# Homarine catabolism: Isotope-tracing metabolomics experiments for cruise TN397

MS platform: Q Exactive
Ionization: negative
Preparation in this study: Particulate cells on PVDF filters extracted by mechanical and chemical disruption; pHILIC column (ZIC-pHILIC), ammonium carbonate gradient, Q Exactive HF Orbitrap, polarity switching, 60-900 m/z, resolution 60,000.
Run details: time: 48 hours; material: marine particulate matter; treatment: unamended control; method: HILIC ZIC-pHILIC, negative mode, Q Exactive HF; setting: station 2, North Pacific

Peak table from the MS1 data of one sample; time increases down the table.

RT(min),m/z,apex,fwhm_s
14.68,84.008,3.1e5,30
14.75,137.940,3.4e5,25
14.80,96.870,3.7e5,5
14.83,93.033,3.1e5,33
14.91,115.075,3.8e5,78
14.91,87.008,2.6e5,25
14.94,96.870,2.0e5,10
14.94,61.004,1.9e5,7
14.94,215.074,1.8e5,11
14.96,121.029,2.5e5,23
14.99,101.023,1.8e5,52
15.00,61.037,1.5e5,8
15.02,143.107,1.9e5,21
15.04,115.039,1.8e5,24
15.04,61.004,1.1e5,11
15.05,254.894,8.6e4,4
15.07,154.965,3.0e5,8
15.07,78.918,1.1e5,10
15.08,111.019,1.3e5,21
15.08,104.024,6.9e4,7
15.10,76.987,1.4e5,8
15.10,76.003,9.7e4,17
15.10,98.035,6.9e4,11
15.10,107.037,6.5e4,20
15.11,66.008,2.6e5,9
15.11,61.027,1.0e5,10
15.11,94.004,5.2e4,13
15.13,89.023,1.8e5,12
15.13,111.008,5.5e4,17
15.13,126.030,4.6e4,10
15.15,191.019,3.3e5,10
15.15,174.067,4.6e4,10
15.15,151.051,4.2e4,7
15.16,133.013,5.9e4,12
15.19,128.967,2.1e5,12
15.19,76.969,1.7e5,117
15.19,99.008,4.6e4,8
15.19,208.924,4.4e4,7
15.21,184.976,1.1e5,12
15.21,228.070,4.4e4,30
15.21,143.071,4.3e4,16
15.22,95.060,4.6e4,15
15.26,210.078,5.0e4,28
15.26,256.877,4.8e4,5
15.26,200.094,4.3e4,15
15.29,103.039,4.3e4,23
15.30,165.040,4.0e4,11
15.42,117.091,4.4e4,22
15.42,127.039,4.3e4,11
15.43,210.908,6.5e4,32
15.45,61.027,6.2e4,26
15.45,199.170,4.2e4,12
15.46,203.093,3.9e4,19
15.48,122.035,2.2e5,5
15.48,61.004,6.5e4,19
15.48,211.912,5.3e4,18
15.48,178.062,3.8e4,15
15.53,142.040,4.0e4,29
15.56,194.930,1.1e5,31
15.56,129.018,4.2e4,31
15.57,61.037,5.3e4,23
15.57,61.043,4.0e4,18
15.61,122.035,2.6e5,7
15.62,61.017,3.5e5,10
15.64,126.030,4.1e4,7
15.67,156.056,5.8e4,30
15.67,80.011,4.0e4,26
15.69,122.035,2.0e5,4
15.69,175.024,1.9e5,10
15.73,193.073,4.7e4,32
15.75,61.027,8.1e4,18
15.77,93.019,9.0e4,14
15.77,68.024,8.7e4,20
15.77,135.970,4.9e4,12
15.77,283.637,4.5e4,47
15.77,126.030,4.4e4,24
15.77,165.040,3.8e4,28
15.78,210.059,1.3e5,21
15.78,210.908,4.1e4,13
15.80,214.081,1.3e5,29
15.80,150.959,4.5e4,42
15.81,205.160,6.7e4,157
15.81,183.067,4.7e4,16
15.83,112.014,6.5e4,22
15.83,142.040,4.9e4,8
15.83,122.024,4.7e4,19
15.84,95.979,1.5e5,198
15.84,238.870,1.1e5,13
15.84,137.046,5.2e4,41
15.84,191.093,5.0e4,30
15.84,191.057,4.6e4,9
15.84,188.057,3.9e4,36
15.86,255.233,3.5e5,4
15.86,122.035,3.2e5,11
15.86,239.871,4.4e4,13
15.86,115.006,4.4e4,6
15.88,116.927,2.6e5,38
15.88,135.030,5.3e4,44
15.88,137.054,4.1e4,8
15.88,228.089,3.9e4,17
15.88,149.962,3.9e4,10
15.89,61.998,1.2e5,16
15.89,210.078,4.3e4,18
15.89,225.089,3.8e4,12
15.91,240.871,1.3e5,12
15.91,234.872,1.0e5,8
15.91,237.871,8.8e4,9
15.91,171.138,6.8e4,22
15.91,162.893,4.7e4,15
15.91,160.892,3.9e4,18
15.92,122.035,3.7e5,10
15.92,61.003,7.9e4,14
15.92,236.870,6.9e4,11
15.92,242.873,6.0e4,10
15.92,148.062,4.6e4,11
15.92,93.000,4.5e4,18
15.92,174.078,4.0e4,7
15.94,76.990,3.4e5,80
15.94,99.008,4.6e4,23
15.95,159.030,5.0e4,15
15.95,115.014,4.1e4,42
15.95,174.940,3.9e4,8
15.97,61.008,4.1e4,10
15.99,61.010,4.1e4,9
16.00,119.035,4.0e4,6
16.02,162.078,5.1e4,34
16.02,94.040,4.4e4,28
16.03,113.023,4.0e4,50
16.05,61.115,2.2e5,21
16.05,210.908,4.6e4,17
16.08,117.928,1.0e5,27
16.08,172.957,4.1e4,42
16.11,135.067,6.7e4,6
16.11,97.972,4.0e4,20
16.14,134.981,1.5e5,77
16.14,80.011,4.5e4,6
16.14,117.091,4.3e4,14
16.16,61.004,7.9e4,12
16.17,99.008,4.9e4,30
16.19,89.013,1.4e5,29
16.22,115.003,4.8e4,39
16.22,61.010,4.5e4,8
16.23,61.027,9.0e4,19
16.23,178.062,5.3e4,39
16.23,256.947,4.6e4,26
16.26,137.046,7.3e4,33
16.26,165.040,4.5e4,19
16.26,191.057,4.3e4,19
16.26,96.019,4.1e4,7
16.26,164.065,4.0e4,6
16.28,156.056,5.5e4,16
16.28,95.060,4.9e4,24
16.28,99.044,4.1e4,27
16.28,115.006,3.8e4,23
16.29,94.992,4.9e4,38
16.31,172.957,4.5e4,27
16.31,141.066,4.1e4,11
16.33,61.027,8.5e4,20
16.33,227.058,3.9e4,9
16.36,68.024,4.3e4,7
16.37,166.054,1.8e5,167
16.37,116.034,6.1e4,44
16.37,199.170,4.1e4,7
16.37,158.072,3.9e4,30
16.42,61.043,4.7e4,33
16.42,148.062,4.2e4,18
16.43,66.009,3.8e5,7
16.43,122.035,3.7e5,27
16.43,214.081,7.9e4,16
16.43,146.054,5.9e4,28
16.43,151.062,5.8e4,33
16.43,188.058,5.7e4,13
16.43,205.073,5.5e4,7
16.43,132.019,4.9e4,58
16.43,228.089,4.7e4,16
16.43,93.045,4.2e4,6
16.43,207.953,4.0e4,13
16.45,126.030,4.5e4,15
16.45,179.057,4.0e4,23
16.47,61.017,3.7e5,5
16.47,115.050,4.1e4,25
16.48,76.987,3.3e5,4
16.54,125.071,3.8e4,7
16.56,227.058,4.1e4,6
16.57,61.027,8.9e4,13
16.57,61.037,5.2e4,6
16.57,97.972,4.6e4,34
16.57,203.093,4.2e4,22
16.57,115.014,4.2e4,33
16.59,117.091,4.9e4,17
16.60,61.009,4.6e4,14
16.62,194.930,5.0e4,11
16.65,122.035,4.1e5,8
16.65,107.024,2.4e5,6
16.65,156.056,5.8e4,13
16.65,200.094,5.1e4,29
16.65,143.035,5.0e4,20
16.67,103.039,4.5e4,85
16.71,61.036,1.2e5,21
16.71,61.027,7.4e4,5
